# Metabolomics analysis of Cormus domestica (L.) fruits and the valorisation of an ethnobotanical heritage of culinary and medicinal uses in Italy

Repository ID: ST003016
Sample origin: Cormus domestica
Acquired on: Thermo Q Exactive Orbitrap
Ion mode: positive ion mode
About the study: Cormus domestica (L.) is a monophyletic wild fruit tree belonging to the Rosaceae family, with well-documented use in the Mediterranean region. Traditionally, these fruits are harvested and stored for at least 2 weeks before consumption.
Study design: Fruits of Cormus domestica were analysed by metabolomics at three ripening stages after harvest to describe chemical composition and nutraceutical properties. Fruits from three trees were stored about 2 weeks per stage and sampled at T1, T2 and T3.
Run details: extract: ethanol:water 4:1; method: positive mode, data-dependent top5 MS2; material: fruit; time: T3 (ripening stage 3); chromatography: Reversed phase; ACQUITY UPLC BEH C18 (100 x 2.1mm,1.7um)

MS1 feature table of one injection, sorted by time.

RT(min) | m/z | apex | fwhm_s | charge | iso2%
0.49 | 153.0755 | 4.2e6 | 5 | - | -
0.49 | 351.0685 | 4.0e6 | 3 | - | -
0.49 | 278.1233 | 3.9e6 | 3 | - | -
0.49 | 280.1024 | 3.2e6 | 3 | - | -
0.49 | 235.0599 | 3.2e6 | 4 | - | -
0.49 | 337.1113 | 2.9e6 | 3 | - | -
0.49 | 246.0605 | 2.8e6 | 3 | - | -
0.49 | 277.1028 | 2.7e6 | 3 | - | -
0.49 | 114.0912 | 2.7e6 | 3 | - | -
0.49 | 243.0859 | 2.5e6 | 3 | - | -
0.49 | 384.1498 | 2.2e6 | 4 | - | -
0.49 | 216.0865 | 2.1e6 | 3 | - | -
0.49 | 282.1182 | 2.0e6 | 3 | - | -
0.49 | 339.1285 | 2.0e6 | 3 | - | -
0.49 | 178.1070 | 2.0e6 | 3 | - | -
0.49 | 224.1124 | 2.0e6 | 3 | - | -
0.49 | 114.0548 | 2.0e6 | 5 | - | -
0.49 | 414.1603 | 1.9e6 | 6 | - | -
0.49 | 177.0543 | 1.9e6 | 3 | - | -
0.49 | 201.0756 | 1.8e6 | 5 | - | -
0.49 | 370.1704 | 1.4e6 | 5 | - | -
0.49 | 231.0860 | 1.2e6 | 5 | - | -
0.49 | 208.0814 | 1.1e6 | 5 | - | -
0.50 | 144.0653 | 5.8e6 | 4 | - | -
0.50 | 227.0581 | 5.6e6 | 3 | - | -
0.50 | 162.0758 | 5.6e6 | 6 | - | -
0.50 | 234.0968 | 5.3e6 | 4 | - | -
0.50 | 193.0493 | 5.3e6 | 4 | - | -
0.50 | 175.1076 | 5.2e6 | 2 | - | -
0.50 | 335.0946 | 5.1e6 | 6 | - | -
0.50 | 504.1919 | 5.1e6 | 4 | - | -
0.50 | 102.1276 | 5.0e6 | 4 | - | -
0.50 | 189.1230 | 4.9e6 | 3 | - | -
0.50 | 178.0708 | 4.8e6 | 3 | - | -
0.50 | 135.0650 | 4.8e6 | 5 | - | -
0.50 | 219.1336 | 4.7e6 | 3 | - | -
0.50 | 173.0920 | 4.7e6 | 3 | - | -
0.50 | 123.0438 | 4.6e6 | 5 | - | -
0.50 | 192.0863 | 4.6e6 | 4 | - | -
0.50 | 121.0394 | 4.5e6 | 3 | - | -
0.50 | 152.0704 | 4.3e6 | 5 | - | -
0.50 | 131.0701 | 4.3e6 | 6 | - | -
0.50 | 71.0490 | 4.1e6 | 5 | - | -
0.50 | 187.1076 | 4.0e6 | 3 | - | -
0.50 | 153.0543 | 3.9e6 | 5 | - | -
0.50 | 82.0650 | 3.7e6 | 3 | - | -
0.50 | 220.0812 | 3.5e6 | 4 | - | -
0.50 | 246.1444 | 3.3e6 | 3 | - | -
0.50 | 225.0154 | 3.2e6 | 4 | - | -
0.50 | 350.1440 | 3.2e6 | 3 | - | -
0.50 | 162.1123 | 3.2e6 | 5 | - | -
0.50 | 225.0754 | 2.9e6 | 4 | - | -
0.50 | 142.0861 | 2.8e6 | 3 | - | -
0.50 | 105.0545 | 2.8e6 | 6 | - | -
0.50 | 235.0810 | 2.6e6 | 5 | - | -
0.50 | 132.1017 | 2.5e6 | 3 | - | -
0.50 | 168.0653 | 2.4e6 | 4 | - | -
0.50 | 208.1177 | 2.3e6 | 3 | - | -
0.50 | 75.0439 | 2.2e6 | 6 | - | -
0.50 | 126.0548 | 2.1e6 | 4 | - | -
0.50 | 70.0367 | 2.1e6 | 5 | - | -
0.50 | 158.0810 | 2.1e6 | 10 | - | -
0.50 | 95.0490 | 1.8e6 | 4 | - | -
0.50 | 150.0760 | 1.8e6 | 4 | - | -
0.50 | 112.9997 | 1.7e6 | 4 | - | -
0.50 | 173.0555 | 1.6e6 | 5 | - | -
0.50 | 192.0502 | 1.6e6 | 7 | - | -
0.50 | 236.1125 | 1.5e6 | 4 | - | -
0.50 | 292.0913 | 1.5e6 | 4 | - | -
0.50 | 190.0709 | 1.5e6 | 3 | - | -
0.50 | 167.0918 | 1.5e6 | 4 | - | -
0.50 | 231.0263 | 1.4e6 | 10 | - | -
0.50 | 137.0596 | 1.4e6 | 10 | - | -
0.50 | 107.0490 | 1.4e6 | 5 | - | -
0.50 | 197.0806 | 1.2e6 | 3 | - | -
0.50 | 149.0806 | 1.2e6 | 6 | - | -
0.50 | 324.1286 | 1.1e6 | 3 | - | -
0.51 | 385.1315 | 5.5e6 | 5 | - | -
0.51 | 280.1388 | 5.2e6 | 3 | - | -
0.51 | 113.0343 | 4.8e6 | 3 | - | -
0.51 | 281.0630 | 4.7e6 | 5 | - | -
0.51 | 300.1650 | 4.6e6 | 3 | - | -
0.51 | 200.1125 | 4.4e6 | 5 | - | -
0.51 | 223.0807 | 3.5e6 | 6 | - | -
0.51 | 522.2024 | 3.4e6 | 3 | - | -
0.51 | 291.0835 | 3.4e6 | 4 | - | -
0.51 | 189.0753 | 3.2e6 | 5 | - | -
0.51 | 284.0986 | 3.2e6 | 2 | - | -
0.51 | 173.0808 | 2.9e6 | 5 | - | -
0.51 | 143.0700 | 2.6e6 | 6 | - | -
0.51 | 171.0649 | 2.6e6 | 8 | - | -
0.51 | 293.0981 | 2.5e6 | 6 | - | -
0.51 | 191.0547 | 2.5e6 | 10 | - | -
0.51 | 305.0846 | 2.4e6 | 8 | - | -
0.51 | 195.0051 | 2.4e6 | 4 | - | -
0.51 | 202.0707 | 2.3e6 | 3 | - | -
0.51 | 125.0595 | 2.2e6 | 7 | - | -
0.51 | 207.0860 | 2.0e6 | 8 | - | -
0.51 | 317.0842 | 1.8e6 | 3 | - | -
0.51 | 155.0701 | 1.8e6 | 8 | - | -
0.51 | 291.0686 | 1.8e6 | 5 | - | -
0.51 | 245.0765 | 1.7e6 | 2 | - | -
0.51 | 671.1992 | 1.7e6 | 4 | - | -
0.51 | 460.2018 | 1.6e6 | 3 | - | -
0.51 | 201.0517 | 1.5e6 | 5 | - | -
0.51 | 191.0913 | 1.5e6 | 4 | - | -
0.51 | 179.0699 | 1.5e6 | 5 | - | -
0.51 | 244.0793 | 1.4e6 | 3 | - | -
0.53 | 228.1438 | 5.2e6 | 4 | - | -
0.53 | 290.0757 | 4.5e6 | 3 | - | -
0.53 | 275.0735 | 4.4e6 | 4 | - | -
0.53 | 131.0337 | 3.1e6 | 13 | - | -
0.53 | 197.1017 | 3.0e6 | 5 | - | -
0.53 | 131.0102 | 2.7e6 | 5 | - | -
0.53 | 274.0917 | 2.3e6 | 3 | - | -
0.53 | 71.0126 | 2.0e6 | 8 | - | -
0.53 | 149.0443 | 2.0e6 | 8 | - | -
0.53 | 121.0646 | 1.9e6 | 2 | - | -
0.53 | 395.1156 | 1.9e6 | 4 | - | -
0.53 | 291.0474 | 1.8e6 | 7 | - | -
0.53 | 195.0861 | 1.6e6 | 7 | - | -
0.53 | 155.0338 | 1.4e6 | 10 | - | -
0.53 | 119.0337 | 1.4e6 | 15 | - | -
0.53 | 414.0448 | 1.4e6 | 3 | - | -
0.53 | 349.1103 | 1.4e6 | 6 | - | -
0.53 | 89.0596 | 1.3e6 | 8 | - | -
0.53 | 253.0915 | 1.3e6 | 6 | - | -
0.53 | 197.1283 | 1.2e6 | 371 | - | -
0.54 | 125.0232 | 6.4e6 | 13 | - | -
0.54 | 230.9899 | 3.7e6 | 14 | - | -
0.54 | 395.0792 | 2.6e6 | 4 | - | -
0.54 | 212.1125 | 2.5e6 | 8 | - | -
0.54 | 426.0088 | 1.9e6 | 4 | - | -
0.54 | 173.0446 | 1.6e6 | 10 | - | -
0.54 | 200.0439 | 1.2e6 | 2 | - | -
0.54 | 324.0136 | 1.1e6 | 4 | - | -
0.55 | 316.1236 | 3.1e6 | 6 | - | -
0.55 | 368.0033 | 2.0e6 | 5 | - | -
0.55 | 117.0228 | 1.9e6 | 6 | - | -
0.55 | 256.1387 | 1.7e6 | 3 | - | -
0.55 | 344.1548 | 1.6e6 | 3 | - | -
0.55 | 340.1237 | 1.2e6 | 3 | - | -
0.55 | 231.0472 | 1.1e6 | 8 | - | -
0.55 | 181.0703 | 7.0e5 | 6 | - | -
0.55 | 169.0856 | 6.7e5 | 8 | - | -
0.55 | 173.0415 | 6.4e5 | 8 | - | -
0.55 | 149.0232 | 5.7e5 | 65 | - | -
0.55 | 371.0115 | 5.6e5 | 5 | - | -
0.56 | 135.0286 | 3.5e6 | 7 | - | -
0.56 | 330.1391 | 2.8e6 | 5 | - | -
0.56 | 172.9845 | 2.2e6 | 4 | - | -
0.56 | 244.0337 | 1.8e6 | 5 | - | -
0.56 | 233.0420 | 6.6e5 | 5 | - | -
0.56 | 189.0392 | 6.3e5 | 12 | - | -
0.56 | 162.0396 | 6.0e5 | 4 | - | -
0.57 | 293.0082 | 3.2e6 | 5 | - | -
0.57 | 238.0918 | 3.2e6 | 6 | - | -
0.57 | 446.9881 | 1.2e6 | 3 | - | -
0.57 | 245.1284 | 1.1e6 | 187 | - | -
0.57 | 329.9639 | 1.0e6 | 3 | - | -
0.57 | 344.9929 | 9.7e5 | 3 | - | -
0.57 | 300.1288 | 9.7e5 | 4 | - | -
0.57 | 176.1279 | 8.8e5 | 16 | - | -
0.57 | 441.0182 | 8.0e5 | 3 | - | -
0.57 | 328.1599 | 7.2e5 | 4 | - | -
0.57 | 226.0917 | 5.6e5 | 6 | - | -
0.57 | 258.0495 | 5.2e5 | 3 | - | -
0.59 | 154.0021 | 5.0e6 | 4 | - | -
0.59 | 182.0810 | 4.2e6 | 21 | - | -
0.59 | 238.1282 | 4.0e6 | 5 | - | -
0.59 | 322.9698 | 3.9e6 | 4 | - | -
0.59 | 219.0835 | 3.2e6 | 5 | - | -
0.59 | 240.1438 | 2.4e6 | 8 | - | -
0.59 | 324.9696 | 2.2e6 | 4 | - | -
0.59 | 330.9634 | 2.2e6 | 4 | - | -
0.59 | 306.9970 | 2.1e6 | 5 | - | -
0.59 | 312.9667 | 2.1e6 | 5 | - | -
0.59 | 221.0127 | 2.1e6 | 3 | - | -
0.59 | 177.0230 | 2.0e6 | 5 | - | -
0.59 | 379.9669 | 2.0e6 | 5 | 1 | -
0.59 | 277.9718 | 1.9e6 | 5 | - | -
0.59 | 291.0195 | 1.9e6 | 4 | - | -
0.59 | 152.0471 | 1.7e6 | 23 | - | -
0.59 | 183.0048 | 1.4e6 | 5 | - | -
0.59 | 283.2631 | 1.3e6 | 117 | - | -
0.59 | 332.9602 | 1.1e6 | 4 | - | -
0.59 | 340.1599 | 1.0e6 | 4 | - | -
0.59 | 326.9652 | 8.9e5 | 4 | - | -
0.59 | 235.0285 | 8.2e5 | 3 | - | -
0.59 | 312.1285 | 7.7e5 | 8 | - | -
0.59 | 136.0756 | 7.7e5 | 20 | - | -
0.59 | 372.1133 | 7.0e5 | 8 | - | -
0.59 | 173.0810 | 6.9e5 | 5 | - | -
0.59 | 334.9587 | 6.8e5 | 3 | - | -
0.59 | 319.9662 | 6.5e5 | 3 | - | -
0.59 | 270.1545 | 6.2e5 | 3 | - | -
0.59 | 326.1442 | 5.6e5 | 6 | - | -
0.59 | 298.1131 | 5.3e5 | 5 | - | -
0.59 | 268.1388 | 5.2e5 | 8 | - | -
0.59 | 312.1650 | 5.1e5 | 5 | - | -
0.60 | 218.9810 | 1.5e6 | 5 | - | -
0.60 | 310.1494 | 1.3e6 | 9 | - | -
0.60 | 187.0604 | 1.1e6 | 8 | - | -
0.60 | 233.9455 | 9.9e5 | 6 | - | -
0.60 | 203.0034 | 7.7e5 | 6 | - | -
0.60 | 242.9475 | 6.5e5 | 6 | - | -
0.60 | 242.9975 | 6.1e5 | 4 | - | -
0.60 | 236.9536 | 6.1e5 | 3 | - | -
0.60 | 241.9479 | 5.1e5 | 4 | - | -
0.61 | 201.0366 | 1.3e6 | 19 | - | -
0.61 | 234.9533 | 1.1e6 | 6 | - | -
0.63 | 123.0803 | 7.4e5 | 6 | - | -
0.67 | 123.0472 | 1.5e6 | 11 | - | -
0.68 | 222.0606 | 6.0e6 | 5 | 1 | -
0.68 | 169.0130 | 1.8e6 | 5 | - | -
0.68 | 250.0919 | 7.3e5 | 10 | - | -
0.68 | 242.9900 | 7.1e5 | 5 | - | -
0.68 | 187.0236 | 6.7e5 | 4 | - | -
0.68 | 427.0164 | 6.2e5 | 13 | - | -
0.68 | 256.0787 | 5.7e5 | 3 | - | -
0.68 | 215.0268 | 5.3e5 | 7 | - | -
0.69 | 241.1544 | 3.3e6 | 12 | - | -
0.69 | 247.1287 | 1.5e6 | 5 | - | -
0.69 | 206.0258 | 1.1e6 | 9 | - | -
0.69 | 292.9595 | 9.0e5 | 6 | - | -
0.69 | 262.9977 | 6.7e5 | 7 | - | -
0.69 | 176.0551 | 5.3e5 | 12 | - | -
0.70 | 275.0735 | 6.2e6 | 7 | 1 | -
0.70 | 111.0076 | 5.8e6 | 7 | - | -
0.70 | 157.0131 | 4.8e6 | 6 | 1 | -
0.70 | 407.0430 | 4.4e6 | 5 | 1 | -
0.70 | 437.9724 | 2.3e6 | 5 | 1 | -
0.70 | 291.9511 | 1.9e6 | 7 | - | -
0.70 | 212.0075 | 1.9e6 | 5 | - | -
0.70 | 171.0287 | 1.5e6 | 7 | - | -
0.70 | 276.9865 | 1.3e6 | 6 | - | -
0.70 | 189.1232 | 1.1e6 | 6 | - | -
0.70 | 302.0393 | 9.3e5 | 6 | - | -
0.70 | 409.0190 | 8.6e5 | 5 | - | -
0.70 | 308.0211 | 7.8e5 | 4 | - | -
0.70 | 302.0867 | 6.8e5 | 7 | - | -
0.70 | 236.9978 | 6.3e5 | 7 | - | -
0.70 | 305.9668 | 6.2e5 | 4 | - | -
0.70 | 163.0180 | 6.0e5 | 7 | - | -
0.70 | 261.0091 | 5.6e5 | 5 | - | -
0.70 | 301.0032 | 5.4e5 | 6 | - | -
0.70 | 219.9662 | 5.4e5 | 10 | - | -
0.70 | 294.9593 | 4.9e5 | 7 | - | -
0.70 | 300.9529 | 4.9e5 | 6 | - | -
0.72 | 273.0215 | 5.4e6 | 7 | 1 | -
0.72 | 338.1807 | 5.0e6 | 12 | 1 | -
0.72 | 121.0395 | 2.6e6 | 6 | - | -
0.72 | 187.0079 | 1.1e6 | 133 | - | -
0.72 | 228.0839 | 8.8e5 | 7 | - | -
0.72 | 177.9921 | 8.0e5 | 8 | - | -
0.73 | 319.0998 | 3.5e6 | 6 | 1 | -
0.73 | 268.0662 | 2.6e6 | 7 | - | -
0.73 | 314.1443 | 6.2e5 | 7 | - | -
0.73 | 332.1339 | 5.8e5 | 4 | - | -
0.75 | 210.0371 | 2.6e6 | 12 | - | -
0.76 | 170.0446 | 1.8e6 | 12 | - | -
0.76 | 265.0230 | 1.5e6 | 133 | - | -
0.76 | 390.1368 | 7.1e5 | 7 | - | -
0.76 | 245.0766 | 7.0e5 | 6 | - | -
0.76 | 249.0454 | 6.7e5 | 115 | - | -
0.76 | 288.9894 | 6.5e5 | 126 | - | -
0.76 | 282.9958 | 5.9e5 | 126 | - | -
0.76 | 130.9649 | 5.7e5 | 9 | - | -
0.81 | 113.0596 | 3.0e6 | 13 | - | -
0.82 | 231.0837 | 2.1e6 | 10 | 1 | -
0.82 | 130.9650 | 5.9e5 | 6 | - | -
0.84 | 139.0388 | 1.2e6 | 25 | - | -
0.86 | 180.1017 | 5.6e6 | 6 | 1 | -
0.86 | 117.0909 | 1.2e6 | 14 | - | -
0.86 | 314.0917 | 8.3e5 | 5 | - | -
0.86 | 142.0498 | 8.0e5 | 12 | - | -
0.86 | 108.0807 | 7.0e5 | 6 | - | -
0.88 | 188.0552 | 2.6e6 | 12 | 1 | -
0.88 | 157.0833 | 1.7e6 | 9 | - | -
0.88 | 135.1014 | 8.6e5 | 14 | - | -
0.88 | 257.0631 | 5.1e5 | 7 | - | -
0.92 | 152.0705 | 2.5e6 | 13 | - | -
0.92 | 166.0709 | 2.3e6 | 17 | - | -
0.92 | 120.9807 | 1.7e6 | 21 | - | -
0.92 | 138.0912 | 7.5e5 | 9 | - | -
0.92 | 257.0133 | 5.9e5 | 20 | - | -
0.92 | 168.9987 | 5.4e5 | 10 | - | -
0.92 | 250.9696 | 5.1e5 | 12 | - | -
0.92 | 127.0751 | 5.0e5 | 4 | - | -
0.93 | 149.0444 | 2.7e6 | 12 | - | -
0.93 | 232.9967 | 1.4e6 | 12 | - | -
0.93 | 248.9692 | 1.1e6 | 14 | - | -
0.93 | 233.1494 | 8.8e5 | 17 | - | -
0.93 | 169.0131 | 8.5e5 | 8 | - | -
0.93 | 184.0309 | 6.6e5 | 12 | - | -
0.93 | 193.0083 | 6.6e5 | 12 | - | -
0.93 | 219.0079 | 5.7e5 | 12 | - | -
0.94 | 317.0842 | 2.0e6 | 19 | 1 | -
0.94 | 130.9650 | 6.2e5 | 6 | - | -
0.96 | 261.9770 | 6.9e5 | 36 | - | -
0.97 | 301.0893 | 2.1e6 | 18 | 1 | -
0.97 | 280.9955 | 1.4e6 | 125 | - | -
0.97 | 279.9876 | 8.7e5 | 119 | - | -
1.01 | 168.0879 | 7.6e5 | 6 | - | -
1.02 | 130.0579 | 5.4e5 | 8 | - | -
1.04 | 120.9807 | 1.6e6 | 6 | - | -
1.04 | 247.9612 | 1.1e6 | 11 | - | -
1.04 | 284.0989 | 9.3e5 | 6 | - | -
1.04 | 132.0970 | 5.8e5 | 12 | - | -
1.04 | 132.1071 | 5.5e5 | 10 | - | -
1.04 | 312.1652 | 5.1e5 | 5 | - | -
1.05 | 289.0893 | 3.0e6 | 21 | 1 | -
1.05 | 284.1339 | 8.4e5 | 9 | - | -
1.05 | 152.0565 | 4.9e5 | 6 | - | -
1.06 | 201.1094 | 6.9e5 | 14 | - | -
1.06 | 271.2630 | 5.7e5 | 128 | - | -
1.09 | 261.1444 | 5.9e5 | 18 | - | -
1.10 | 115.0389 | 6.1e6 | 97 | - | -
1.13 | 113.0596 | 4.9e6 | 14 | 1 | -
1.13 | 293.1230 | 2.8e6 | 9 | 1 | -
1.13 | 607.2207 | 2.8e6 | 7 | 1 | -
1.13 | 331.0788 | 2.3e6 | 15 | - | -
1.13 | 310.1496 | 7.1e5 | 10 | - | -
1.13 | 294.1546 | 6.7e5 | 16 | - | -
1.14 | 124.0756 | 1.2e6 | 12 | - | -
1.14 | 113.1072 | 6.2e5 | 9 | - | -
1.17 | 152.0705 | 3.9e6 | 9 | - | -
1.20 | 399.1260 | 1.0e6 | 5 | - | -
1.21 | 153.0520 | 1.3e6 | 14 | - | -
1.24 | 168.0625 | 6.1e5 | 7 | - | -
1.25 | 203.1389 | 1.2e6 | 7 | - | -
1.26 | 102.9702 | 3.5e6 | 39 | - | -
1.26 | 313.0892 | 7.4e5 | 10 | - | -
1.28 | 120.9807 | 1.8e6 | 14 | - | -
1.30 | 202.1072 | 1.8e6 | 11 | - | -
1.30 | 325.0892 | 1.6e6 | 13 | - | -
1.30 | 291.0839 | 8.3e5 | 19 | - | -
1.30 | 253.1280 | 7.9e5 | 11 | - | -
1.30 | 298.1860 | 7.6e5 | 10 | - | -
1.30 | 320.1338 | 5.8e5 | 11 | - | -
1.30 | 270.1546 | 5.7e5 | 10 | - | -
1.32 | 169.0468 | 4.4e6 | 11 | 1 | -
1.32 | 139.0388 | 1.3e6 | 15 | - | -
1.33 | 189.1232 | 1.0e6 | 7 | - | -
1.34 | 245.1358 | 6.0e5 | 14 | - | -
1.40 | 173.0781 | 1.7e6 | 18 | - | -
1.40 | 196.1542 | 6.1e5 | 18 | - | -
1.41 | 233.0655 | 5.5e6 | 16 | 1 | -
1.41 | 268.1026 | 5.3e6 | 16 | 1 | -
1.41 | 251.0760 | 1.2e6 | 7 | - | -
1.41 | 263.0761 | 8.9e5 | 12 | - | -
1.41 | 289.0320 | 8.4e5 | 16 | - | -
1.41 | 303.0686 | 6.2e5 | 10 | - | -
1.41 | 257.2473 | 5.3e5 | 114 | - | -
1.41 | 257.0993 | 5.3e5 | 36 | - | -
1.41 | 304.9954 | 4.9e5 | 17 | - | -
1.42 | 206.0446 | 2.0e6 | 129 | 1 | -
1.42 | 399.1260 | 8.5e5 | 9 | 1 | -
1.42 | 289.0230 | 6.3e5 | 16 | - | -
1.42 | 169.0496 | 5.9e5 | 8 | - | -
1.44 | 120.9807 | 1.5e6 | 6 | - | -
1.44 | 159.1127 | 7.5e5 | 18 | - | -
1.45 | 102.9702 | 3.5e6 | 7 | - | -
1.45 | 181.0946 | 6.5e5 | 19 | - | -
1.53 | 139.0388 | 1.7e6 | 9 | - | -
1.53 | 323.0736 | 8.8e5 | 8 | - | -
1.53 | 287.1100 | 6.0e5 | 19 | - | -
1.55 | 153.0546 | 5.5e5 | 29 | - | -
1.63 | 87.0804 | 2.8e6 | 12 | 1 | -
1.63 | 120.9807 | 2.0e6 | 21 | - | -
1.64 | 150.9687 | 3.0e6 | 231 | - | -
1.64 | 90.9476 | 6.3e5 | 125 | - | -
1.65 | 102.9702 | 3.7e6 | 7 | - | -
1.65 | 201.1095 | 1.5e6 | 7 | - | -
1.67 | 118.9425 | 9.5e5 | 119 | - | -
1.68 | 182.0289 | 9.1e5 | 128 | - | -
1.68 | 123.9643 | 5.1e5 | 129 | - | -
1.71 | 232.1178 | 7.9e5 | 20 | - | -
1.72 | 102.9702 | 3.7e6 | 7 | - | -
1.72 | 159.0130 | 3.6e6 | 160 | 1 | -
1.72 | 172.9923 | 1.3e6 | 118 | - | -
1.72 | 144.9974 | 1.3e6 | 126 | - | -
1.72 | 262.1648 | 9.8e5 | 13 | - | -
1.72 | 148.9757 | 9.6e5 | 69 | - | -
1.72 | 239.0888 | 6.9e5 | 13 | - | -
1.73 | 141.9585 | 4.7e6 | 209 | 1 | -
1.73 | 159.9690 | 2.0e6 | 133 | - | -
1.73 | 113.9636 | 1.7e6 | 125 | - | -
1.73 | 121.9661 | 1.2e6 | 128 | - | -
1.76 | 244.2019 | 1.8e6 | 7 | 1 | -
1.76 | 171.0987 | 7.6e5 | 14 | - | -
1.78 | 172.9767 | 2.7e6 | 126 | - | -
1.78 | 167.9633 | 8.1e5 | 182 | - | -
1.80 | 399.1261 | 8.2e5 | 7 | - | -
1.84 | 121.0840 | 7.1e5 | 10 | - | -
1.88 | 136.1120 | 3.0e6 | 15 | 1 | -
1.88 | 125.0596 | 2.2e6 | 12 | - | -
1.88 | 143.0702 | 1.1e6 | 13 | - | -
1.88 | 161.0807 | 7.9e5 | 13 | - | -
1.88 | 103.0541 | 5.0e5 | 10 | - | -
